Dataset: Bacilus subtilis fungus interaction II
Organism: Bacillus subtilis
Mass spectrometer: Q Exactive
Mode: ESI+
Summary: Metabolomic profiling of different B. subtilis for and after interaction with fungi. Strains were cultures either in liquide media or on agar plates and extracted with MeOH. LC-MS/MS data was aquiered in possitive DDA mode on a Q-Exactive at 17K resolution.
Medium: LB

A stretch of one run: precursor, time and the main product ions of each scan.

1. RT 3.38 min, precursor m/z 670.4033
215.128 [100.0];
259.154 [13.3];
607.329 [10.8];
89.060 [8.9];
188.233 [7.0];
517.770 [6.5];
400.480 [6.4];
522.484 [6.0];
414.668 [5.9]

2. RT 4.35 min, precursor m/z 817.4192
817.419 [100.0];
215.129 [44.9];
216.132 [11.2];
340.128 [7.0];
694.619 [6.6];
617.816 [6.1];
618.106 [5.9];
438.796 [5.7]

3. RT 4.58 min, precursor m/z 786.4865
229.144 [100.0];
215.128 [93.8];
273.170 [15.3];
259.154 [12.9];
125.096 [6.2];
97.101 [4.9];
317.198 [4.2];
89.060 [4.1];
229.122 [3.6];
229.167 [3.4];
390.371 [3.1];
329.203 [2.9];
205.909 [2.9];
347.207 [2.8];
268.215 [2.8];
199.133 [2.7]

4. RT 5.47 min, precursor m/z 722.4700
722.472 [100.0];
167.980 [28.5];
401.207 [12.6];
124.938 [11.2];
423.189 [10.4];
466.232 [9.6];
185.990 [8.7];
181.995 [7.3];
301.211 [6.5];
415.223 [5.4];
480.247 [4.1];
437.206 [4.1];
176.993 [3.4];
679.428 [3.1];
287.196 [2.6];
142.948 [2.5];
537.488 [2.2];
665.414 [1.4];
226.022 [1.1];
581.545 [1.0];
95.086 [0.9];
712.642 [0.7];
109.101 [0.7];
513.205 [0.7];
665.850 [0.6]

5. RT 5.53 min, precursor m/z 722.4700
722.472 [100.0];
167.980 [30.0];
401.207 [14.7];
124.938 [12.2];
185.990 [9.1];
423.189 [8.7];
466.231 [8.4];
415.222 [7.1];
181.995 [5.9];
301.214 [4.7];
679.428 [4.2];
176.993 [3.9];
480.248 [3.3];
665.417 [2.6];
437.206 [2.6];
287.195 [2.5];
142.948 [2.5];
537.491 [1.3];
226.022 [1.3];
581.546 [1.1];
409.176 [0.9];
387.193 [0.8];
714.826 [0.8];
444.253 [0.6]

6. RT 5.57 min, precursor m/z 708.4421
167.980 [100.0];
495.267 [70.1];
401.207 [53.4];
607.393 [52.1];
551.329 [37.2];
124.938 [36.6];
439.203 [36.5];
185.991 [34.5];
423.189 [33.1];
663.455 [32.9];
466.230 [29.8];
287.196 [25.4];
567.527 [22.1];
383.141 [19.0];
665.413 [13.9];
176.993 [11.9];
327.078 [8.3];
387.192 [8.0];
95.086 [6.4];
142.948 [6.3];
409.173 [3.8];
226.023 [3.8];
415.225 [3.7];
495.335 [3.2];
437.203 [2.6];
109.101 [2.6];
301.213 [2.6];
523.479 [2.5];
369.300 [2.3];
181.996 [2.3];
452.219 [2.2];
97.102 [2.2];
551.405 [2.1];
81.070 [2.1];
341.270 [2.1];
83.086 [2.1]

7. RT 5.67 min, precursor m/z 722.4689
722.471 [100.0];
167.980 [26.7];
401.207 [10.8];
124.938 [10.7];
466.232 [7.9];
423.187 [7.2];
185.990 [6.3];
415.225 [3.0];
480.248 [2.9];
176.993 [2.5];
287.198 [2.5];
437.207 [2.4];
301.210 [1.9];
419.181 [1.9];
224.740 [1.8]

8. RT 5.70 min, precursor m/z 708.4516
708.456 [100.0];
167.980 [25.4];
401.207 [14.7];
124.938 [9.1];
287.197 [8.2];
466.234 [7.9];
423.188 [7.2];
185.990 [7.1];
665.416 [2.7];
567.525 [2.6];
439.204 [2.4];
645.150 [2.3];
176.993 [1.9]

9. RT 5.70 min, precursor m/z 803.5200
803.513 [100.0];
266.040 [26.0];
283.262 [16.5];
284.267 [12.3];
248.031 [9.1];
168.064 [4.0];
267.044 [3.5];
467.694 [3.0];
89.060 [2.8]

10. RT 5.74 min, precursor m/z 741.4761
741.477 [100.0];
309.278 [15.8];
310.282 [15.1];
89.060 [4.4];
133.086 [1.4];
691.254 [1.0];
390.679 [0.8];
87.000 [0.7]

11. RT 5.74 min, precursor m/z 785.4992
785.502 [100.0];
309.278 [90.2];
310.282 [84.3];
89.060 [25.6];
133.086 [14.8];
309.243 [3.7];
83.086 [3.3];
109.101 [2.7];
353.305 [2.3];
107.085 [2.1];
134.090 [2.1];
436.859 [1.9];
95.086 [1.9];
592.079 [1.8]

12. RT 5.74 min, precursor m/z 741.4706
741.477 [100.0];
310.282 [96.0];
309.278 [94.0];
89.060 [26.0];
133.086 [11.6];
134.089 [2.9];
83.086 [2.6];
97.101 [2.4];
90.063 [2.4];
95.085 [2.3];
81.070 [2.2];
87.044 [2.0]

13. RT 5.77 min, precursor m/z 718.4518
718.451 [100.0];
195.003 [29.4];
658.430 [22.3];
242.153 [12.7];
260.164 [11.1];
270.149 [11.1];
288.159 [11.1];
334.166 [8.7];
486.282 [8.0];
316.153 [8.0];
598.411 [7.8];
602.364 [6.7];
306.170 [4.5];
430.220 [3.8];
546.302 [3.7];
243.138 [3.1];
298.144 [3.0];
542.344 [2.5];
595.418 [2.3];
352.178 [2.3];
423.173 [2.2];
102.924 [2.1];
196.007 [2.1];
91.931 [2.0];
293.173 [1.9];
112.056 [1.7];
155.984 [1.7]

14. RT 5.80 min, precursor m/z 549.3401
549.340 [100.0];
225.076 [32.5];
489.319 [16.4];
207.065 [14.7];
161.060 [11.8];
179.071 [11.1];
377.194 [7.6];
189.055 [6.5];
437.215 [5.9];
133.065 [4.9];
433.256 [4.6];
183.065 [4.5];
197.081 [3.1];
151.076 [2.9];
281.139 [2.1];
137.060 [1.4];
105.070 [1.4];
321.131 [1.3];
376.187 [1.0];
263.128 [1.0];
163.075 [0.9];
135.081 [0.8];
165.055 [0.8]

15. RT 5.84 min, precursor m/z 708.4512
708.455 [100.0];
167.980 [19.6];
401.207 [12.6];
466.233 [11.6];
283.262 [3.1];
124.937 [3.0];
185.991 [3.0];
287.197 [2.7];
588.446 [2.6];
203.036 [2.6];
367.685 [2.6];
169.847 [2.4];
119.874 [2.4];
214.858 [2.2];
356.650 [2.2];
108.070 [2.1]

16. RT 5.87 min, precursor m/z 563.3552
563.354 [100.0];
197.081 [27.2];
179.070 [14.5];
503.332 [9.0];
133.065 [6.2];
151.076 [5.7];
451.229 [5.4];
239.093 [5.3];
161.059 [4.0];
391.207 [3.6];
279.083 [1.3];
215.092 [1.3];
135.080 [1.2];
105.070 [1.1];
107.085 [1.0];
97.029 [1.0];
257.101 [0.9];
331.190 [0.8];
426.241 [0.8];
207.064 [0.7];
467.689 [0.7];
265.926 [0.7];
91.054 [0.7];
339.104 [0.7];
511.939 [0.6]

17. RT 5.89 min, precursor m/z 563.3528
563.354 [100.0];
197.081 [61.6];
179.070 [19.3];
503.333 [19.2];
239.092 [4.8];
135.081 [4.6];
161.060 [3.9];
151.075 [3.3];
391.210 [3.3];
279.083 [2.9];
133.065 [2.9];
169.086 [2.9];
451.231 [2.6];
512.953 [2.4];
97.028 [2.3];
234.967 [2.1];
92.898 [2.1]

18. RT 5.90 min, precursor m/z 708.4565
708.456 [100.0];
167.980 [22.7];
401.208 [14.1];
185.991 [9.5];
423.191 [9.5];
124.937 [9.0];
466.231 [8.5];
287.195 [7.2];
176.993 [3.2];
226.022 [2.7];
308.989 [2.6];
665.412 [2.4];
442.046 [2.2];
431.529 [2.2];
661.148 [2.1];
352.898 [2.1]

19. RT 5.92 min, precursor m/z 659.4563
659.456 [100.0];
599.440 [55.2];
269.150 [29.6];
223.144 [13.9];
353.207 [12.1];
465.334 [12.0];
381.276 [11.4];
577.459 [11.3];
443.328 [7.0];
487.312 [7.0];
547.334 [5.2];
139.123 [4.7];
335.269 [4.4];
293.158 [2.8];
333.142 [2.5];
241.155 [2.2];
246.149 [2.2];
252.123 [2.0];
228.138 [1.9];
292.156 [1.9];
357.253 [1.7];
427.263 [1.6];
334.128 [1.5];
331.202 [1.4];
306.206 [1.4];
313.191 [1.3];
385.882 [1.3];
386.232 [1.2];
431.768 [1.2];
92.989 [1.2]

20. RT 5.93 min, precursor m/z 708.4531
708.456 [100.0];
167.979 [23.7];
401.207 [12.5];
466.231 [10.2];
185.990 [9.0];
423.189 [4.7];
124.938 [4.3];
176.993 [2.9];
645.815 [2.3];
121.953 [2.2];
533.356 [2.2];
287.195 [2.1];
190.930 [2.0];
76.023 [1.7]

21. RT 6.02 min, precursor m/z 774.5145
774.514 [100.0];
288.159 [20.1];
714.494 [17.9];
334.166 [16.8];
242.155 [14.9];
270.148 [14.9];
260.165 [10.2];
316.155 [9.7];
542.348 [9.4];
306.169 [8.5];
352.176 [8.1];
654.470 [7.9];
602.365 [7.1];
243.138 [7.0];
430.221 [3.8];
261.149 [3.1];
658.436 [2.4];
214.159 [2.3];
131.050 [2.1];
286.088 [1.9];
298.144 [1.8];
82.904 [1.5]

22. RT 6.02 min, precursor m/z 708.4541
708.457 [100.0];
167.980 [45.9];
401.206 [22.3];
124.938 [15.3];
466.231 [11.2];
185.991 [10.5];
423.191 [10.0];
287.196 [8.9];
665.416 [6.5];
142.948 [2.5];
415.222 [2.2];
452.215 [2.2];
306.222 [1.9];
200.954 [1.7]

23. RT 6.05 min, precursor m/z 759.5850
759.578 [100.0];
195.003 [46.7];
647.450 [22.5];
535.328 [9.0];
423.202 [2.9];
565.525 [2.5];
551.125 [2.4];
436.218 [2.3];
176.993 [2.3];
229.842 [2.2];
210.853 [2.0]

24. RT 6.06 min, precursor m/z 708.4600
708.456 [100.0];
167.980 [43.8];
401.206 [25.8];
466.231 [16.5];
423.189 [16.0];
124.938 [15.7];
185.991 [11.7];
287.195 [8.7];
387.187 [3.0];
665.422 [3.0];
445.195 [2.8];
702.461 [2.7];
176.992 [2.6];
452.218 [2.6];
94.021 [2.5];
211.266 [2.1];
80.044 [2.1]

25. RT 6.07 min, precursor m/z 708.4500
708.457 [100.0];
167.980 [27.8];
401.207 [11.6];
124.938 [9.4];
185.990 [8.8];
423.190 [8.5];
466.232 [6.3];
287.195 [3.1];
667.753 [1.8];
409.171 [1.6];
665.414 [1.6];
172.977 [1.5];
698.855 [1.5];
647.826 [1.4];
641.258 [1.4];
387.860 [1.4];
239.219 [1.3];
154.947 [1.2];
142.948 [1.2];
108.973 [1.1];
113.840 [1.1]

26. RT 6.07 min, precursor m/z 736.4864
736.487 [100.0];
167.980 [31.1];
401.207 [11.4];
124.938 [11.1];
466.230 [9.3];
315.228 [5.1];
185.990 [4.1];
434.176 [2.8];
352.329 [2.7];
151.862 [2.6];
216.984 [2.6];
316.284 [2.6];
100.131 [2.3]

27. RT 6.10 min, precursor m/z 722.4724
722.472 [100.0];
167.980 [28.8];
401.208 [18.5];
124.938 [11.5];
185.990 [9.2];
423.190 [7.8];
176.992 [4.6];
466.233 [4.2];
301.210 [3.8];
287.197 [3.4];
181.995 [3.3];
415.220 [3.2];
679.424 [2.6];
665.429 [2.4];
480.249 [2.4];
140.126 [1.8];
210.178 [1.8]

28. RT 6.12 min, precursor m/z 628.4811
225.076 [100.0];
322.165 [27.0];
207.065 [22.7];
281.138 [15.1];
299.149 [12.9];
179.071 [12.2];
161.060 [10.0];
434.290 [6.6];
304.154 [6.4];
189.055 [3.7];
197.081 [3.3];
133.066 [3.3];
276.159 [3.0];
411.274 [2.5];
263.127 [2.4];
151.076 [2.2]

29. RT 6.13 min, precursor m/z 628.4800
225.076 [100.0];
322.165 [43.5];
207.066 [20.0];
281.139 [17.3];
179.071 [13.7];
304.154 [11.9];
299.148 [11.5];
161.060 [6.1];
276.159 [5.8];
434.291 [4.9];
243.088 [4.3];
161.122 [3.1];
85.881 [2.7]

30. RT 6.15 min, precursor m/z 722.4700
722.472 [100.0];
167.980 [24.7];
401.206 [15.0];
185.990 [8.2];
466.232 [8.1];
124.938 [8.0];
423.189 [7.0];
415.224 [6.4];
301.211 [4.0];
437.207 [3.7];
181.995 [2.5];
506.294 [2.5];
393.717 [1.9];
100.953 [1.7];
78.108 [1.5]

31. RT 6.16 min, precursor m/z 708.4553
708.458 [100.0];
167.980 [24.0];
401.208 [16.5];
124.938 [10.6];
466.234 [7.6];
185.991 [7.6];
423.189 [2.7];
387.193 [2.6];
287.195 [2.1];
176.992 [2.1];
665.410 [2.0];
693.242 [1.8]

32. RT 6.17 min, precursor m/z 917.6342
917.632 [100.0];
333.097 [15.1];
857.611 [14.7];
351.109 [8.6];
287.093 [6.6];
241.088 [5.7];
259.097 [5.7];
745.487 [4.6];
305.102 [4.5];
196.915 [3.8];
105.097 [3.8];
259.930 [3.7];
95.041 [3.5]

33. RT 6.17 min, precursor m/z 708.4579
708.457 [100.0];
167.980 [23.4];
401.206 [13.1];
466.229 [11.0];
124.938 [10.8];
185.991 [3.7];
287.194 [2.9];
423.185 [2.7];
702.796 [2.3];
270.241 [2.1]

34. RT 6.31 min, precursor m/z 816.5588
816.563 [100.0];
293.172 [41.2];
266.040 [25.3];
644.416 [11.7];
756.538 [9.7];
362.161 [7.1];
248.029 [6.3];
95.096 [5.3];
131.038 [4.8]

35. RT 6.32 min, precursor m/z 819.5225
819.521 [100.0];
259.097 [33.6];
287.092 [20.8];
323.113 [17.5];
759.500 [15.2];
305.101 [15.2];
277.106 [14.8];
213.091 [7.7];
231.101 [6.7];
241.086 [5.4];
647.375 [4.4];
221.999 [3.5];
257.921 [3.0];
126.097 [2.9]

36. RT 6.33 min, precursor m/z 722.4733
722.472 [100.0];
167.980 [34.4];
185.991 [15.0];
466.234 [11.0];
401.207 [8.1];
423.191 [7.3];
124.937 [7.2];
181.995 [5.1];
371.952 [4.3];
560.196 [4.2];
415.223 [4.2];
655.365 [4.1];
244.897 [3.7];
100.853 [3.4]

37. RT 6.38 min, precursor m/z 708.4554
708.458 [100.0];
167.980 [49.1];
124.938 [27.5];
401.208 [23.8];
185.991 [23.5];
466.231 [20.1];
423.189 [17.9];
176.993 [5.8];
387.191 [5.3];
287.194 [5.2];
665.412 [4.6];
687.025 [4.5];
484.961 [4.4];
223.084 [4.4];
614.317 [3.9];
470.813 [3.9];
302.815 [3.6];
76.884 [3.4];
84.020 [3.2];
81.992 [3.2]

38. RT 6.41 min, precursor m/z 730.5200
730.523 [100.0];
162.076 [11.2];
618.399 [10.3];
294.132 [3.1];
174.064 [2.4];
301.146 [2.3];
479.979 [2.3];
221.119 [2.2]

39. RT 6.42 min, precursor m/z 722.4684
722.471 [100.0];
167.980 [24.1];
423.188 [10.3];
466.229 [9.6];
401.205 [9.3];
124.937 [8.8];
415.226 [3.8];
480.245 [3.3];
185.991 [3.2];
423.008 [2.8];
437.203 [2.8];
287.194 [2.8];
380.270 [2.7];
258.285 [2.7];
703.578 [2.6];
390.026 [2.5]

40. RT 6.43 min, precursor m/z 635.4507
635.449 [100.0];
226.952 [20.3];
523.319 [14.7];
158.965 [12.9];
90.977 [5.9];
254.995 [4.3];
79.021 [3.9];
76.901 [3.2]
